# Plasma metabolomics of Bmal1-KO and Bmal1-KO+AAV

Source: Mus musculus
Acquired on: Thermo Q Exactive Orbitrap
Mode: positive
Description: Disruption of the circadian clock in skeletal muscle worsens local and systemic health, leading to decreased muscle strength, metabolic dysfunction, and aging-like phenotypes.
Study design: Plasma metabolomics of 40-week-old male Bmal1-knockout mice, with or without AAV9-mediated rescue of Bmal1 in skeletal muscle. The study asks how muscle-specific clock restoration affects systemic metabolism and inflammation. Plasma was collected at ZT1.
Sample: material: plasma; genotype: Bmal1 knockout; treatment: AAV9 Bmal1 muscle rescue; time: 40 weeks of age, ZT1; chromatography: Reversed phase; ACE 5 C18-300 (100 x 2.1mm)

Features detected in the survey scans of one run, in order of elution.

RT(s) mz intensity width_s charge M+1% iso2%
44 492.641 1.9e5 2 - - -
44 550.598 1.9e5 1 - - -
44 630.566 1.9e5 2 - - -
44 634.562 1.5e5 1 - - -
44 118.889 1.5e5 2 - - -
44 271.951 1.3e5 1 - - -
44 716.526 1.3e5 1 - - -
44 732.501 1.2e5 1 - - -
45 488.646 4.2e5 2 - - -
45 428.691 4.0e5 2 - - -
45 418.707 3.0e5 2 - - -
45 434.682 2.8e5 2 - - -
45 674.545 1.8e5 1 - - -
45 648.541 1.7e5 1 - - -
45 79.990 1.6e5 4 - - -
45 253.947 1.5e5 1 - - -
45 646.543 1.2e5 1 - - -
45 215.079 1.2e5 1 - - -
45 650.537 1.0e5 1 - - -
45 688.524 1.0e5 1 - - -
45 248.781 4.8e5 2 - - -
45 490.644 3.9e5 2 - - -
45 548.601 2.8e5 2 - - -
45 165.987 2.7e5 2 - - -
45 590.585 2.4e5 2 - - -
45 236.079 2.1e5 1 - - -
45 564.579 2.1e5 2 - - -
45 604.561 1.8e5 2 - - -
45 262.757 1.7e5 2 - - -
45 260.760 1.6e5 1 - - -
45 620.537 1.3e5 2 - - -
45 544.607 1.1e5 1 - - -
45 362.700 7.6e5 1 - - -
45 186.828 6.5e5 2 - - -
45 320.716 4.5e5 2 - - -
45 506.622 3.8e5 2 - - -
45 504.624 3.6e5 2 - - -
45 308.736 3.5e5 2 - - -
45 322.713 3.1e5 2 - - -
45 318.719 3.0e5 2 - - -
45 150.013 2.3e5 2 - - -
45 622.536 2.2e5 2 - - -
45 562.580 2.0e5 2 - - -
45 566.576 1.7e5 2 - - -
45 624.533 1.5e5 1 - - -
45 680.492 1.2e5 1 - - -
45 390.708 9.9e5 1 - - -
45 346.726 9.6e5 1 - - -
45 422.656 9.3e5 1 - - -
45 332.749 9.1e5 1 - - -
45 464.640 8.7e5 1 - - -
45 348.723 8.3e5 1 - - -
45 462.643 8.3e5 1 - - -
45 480.615 7.9e5 1 - - -
45 402.687 7.8e5 1 - - -
45 328.755 7.1e5 1 - - -
45 174.848 6.8e5 3 - - -
45 386.713 6.8e5 1 - - -
45 446.667 6.6e5 2 - - -
45 478.617 6.5e5 1 - - -
45 448.664 6.5e5 2 - - -
45 408.679 6.4e5 1 - - -
45 232.807 6.1e5 3 - - -
45 522.599 6.0e5 1 - - -
45 344.729 5.6e5 2 - - -
45 538.573 5.5e5 1 - - -
45 364.697 5.5e5 2 - - -
45 188.825 5.3e5 2 - - -
45 466.638 5.3e5 1 - - -
45 424.652 5.3e5 1 - - -
45 292.762 5.2e5 2 - - -
45 520.602 5.1e5 1 - - -
45 482.611 5.0e5 1 - - -
45 540.570 4.8e5 1 - - -
45 319.847 4.7e5 2 - - -
45 536.576 4.7e5 1 - - -
45 418.661 4.6e5 1 - - -
45 436.633 4.6e5 1 - - -
45 392.705 4.4e5 1 - - -
45 314.777 4.4e5 1 - - -
45 276.788 4.3e5 1 - - -
45 496.588 4.3e5 1 - - -
45 596.531 4.3e5 1 - - -
45 106.050 4.3e5 2 - - -
45 360.703 4.1e5 1 - - -
45 438.630 4.0e5 1 - - -
45 524.596 3.8e5 1 - - -
45 654.489 3.7e5 1 - - -
45 554.547 3.7e5 1 - - -
45 76.040 3.7e5 1 - - -
45 494.591 3.6e5 1 - - -
45 582.554 3.5e5 1 - - -
45 598.528 3.5e5 1 - - -
45 444.669 3.4e5 2 - - -
45 460.646 3.4e5 1 - - -
45 450.662 3.3e5 1 - - -
45 580.556 3.3e5 1 - - -
45 334.747 3.1e5 1 - - -
45 612.505 3.1e5 1 - - -
45 350.720 3.0e5 1 - - -
45 594.533 3.0e5 1 - - -
45 435.764 3.0e5 1 - - -
45 172.000 2.9e5 1 - - -
45 578.558 2.9e5 1 - - -
45 316.775 2.9e5 1 - - -
45 142.900 2.8e5 3 - - -
45 440.627 2.8e5 1 - - -
45 476.621 2.8e5 1 - - -
45 366.694 2.8e5 1 - - -
45 498.585 2.7e5 1 - - -
45 378.674 2.7e5 2 - - -
45 638.514 2.6e5 1 - - -
45 508.619 2.6e5 2 - - -
45 656.486 2.5e5 1 - - -
45 231.937 2.4e5 1 - - -
45 434.635 2.4e5 1 - - -
45 556.544 2.3e5 1 - - -
45 363.829 2.2e5 1 - - -
45 410.677 2.2e5 1 - - -
45 552.548 2.2e5 1 - - -
45 640.511 2.2e5 1 - - -
45 380.671 2.1e5 1 - - -
45 518.604 2.0e5 1 - - -
45 526.593 1.9e5 1 - - -
45 128.032 1.9e5 1 - - -
45 421.788 1.9e5 1 - - -
45 636.515 1.8e5 1 - - -
45 542.566 1.8e5 1 - - -
45 426.650 1.8e5 1 - - -
45 347.855 1.8e5 1 - - -
45 534.579 1.7e5 1 - - -
45 484.609 1.7e5 1 - - -
45 209.957 1.6e5 1 - - -
45 535.708 1.6e5 1 - - -
45 189.935 1.4e5 1 - - -
45 234.804 1.4e5 2 - - -
45 333.823 1.4e5 1 - - -
45 376.677 1.4e5 1 - - -
45 393.779 1.4e5 1 - - -
45 509.697 1.3e5 1 - - -
45 502.627 1.3e5 2 - - -
45 451.738 1.2e5 1 - - -
45 403.817 1.2e5 1 - - -
45 273.973 1.2e5 1 - - -
45 479.745 1.1e5 1 - - -
45 511.693 1.1e5 1 - - -
45 216.833 9.5e5 3 - - -
45 258.817 9.1e5 1 - - -
45 109.076 8.2e5 1 - - -
45 157.073 7.1e5 1 - - -
45 155.042 7.1e5 2 - - -
45 200.858 6.5e5 1 - - -
45 129.102 6.2e5 1 - - -
45 171.016 5.9e5 1 - - -
45 259.892 5.5e5 2 - - -
45 359.834 4.5e5 2 - - -
45 112.087 4.4e5 1 - - -
45 158.875 3.3e5 3 - - -
45 375.808 3.3e5 2 - - -
45 149.993 3.3e5 1 - - -
45 261.889 2.9e5 1 - - -
45 419.790 2.8e5 1 - - -
45 183.110 2.6e5 1 - - -
45 495.719 2.3e5 1 - - -
45 493.722 2.2e5 1 - - -
45 176.115 2.2e5 1 - - -
45 417.793 2.2e5 1 - - -
45 305.869 2.2e5 1 - - -
45 379.803 2.1e5 1 - - -
45 345.857 2.0e5 1 - - -
45 551.680 1.9e5 1 - - -
45 526.790 1.9e5 1 - - -
45 159.112 1.9e5 1 - - -
45 177.024 1.8e5 2 - - -
45 165.975 1.7e5 1 - - -
45 321.844 1.6e5 1 - - -
46 301.876 7.5e5 2 - - -
46 191.102 7.1e5 1 - - -
46 394.899 6.4e5 1 - - -
46 205.117 6.2e5 2 - - -
46 392.901 5.8e5 2 - - -
46 317.849 4.9e5 2 - - -
46 361.831 4.8e5 2 - - -
46 510.816 4.2e5 1 - - -
46 377.806 4.0e5 2 - - -
46 112.037 3.6e5 1 - - -
46 512.813 3.3e5 1 - - -
46 477.749 2.9e5 1 - - -
46 221.152 2.9e5 2 - - -
46 494.841 2.8e5 1 - - -
46 264.094 2.7e5 1 - - -
46 289.897 2.7e5 2 - - -
46 437.762 2.5e5 1 - - -
46 508.820 2.4e5 1 - - -
46 343.861 2.3e5 1 - - -
46 433.766 1.9e5 1 - - -
46 280.946 1.7e5 1 - - -
46 350.916 1.7e5 1 - - -
46 127.075 1.5e5 3 - - -
46 553.677 1.4e5 1 - - -
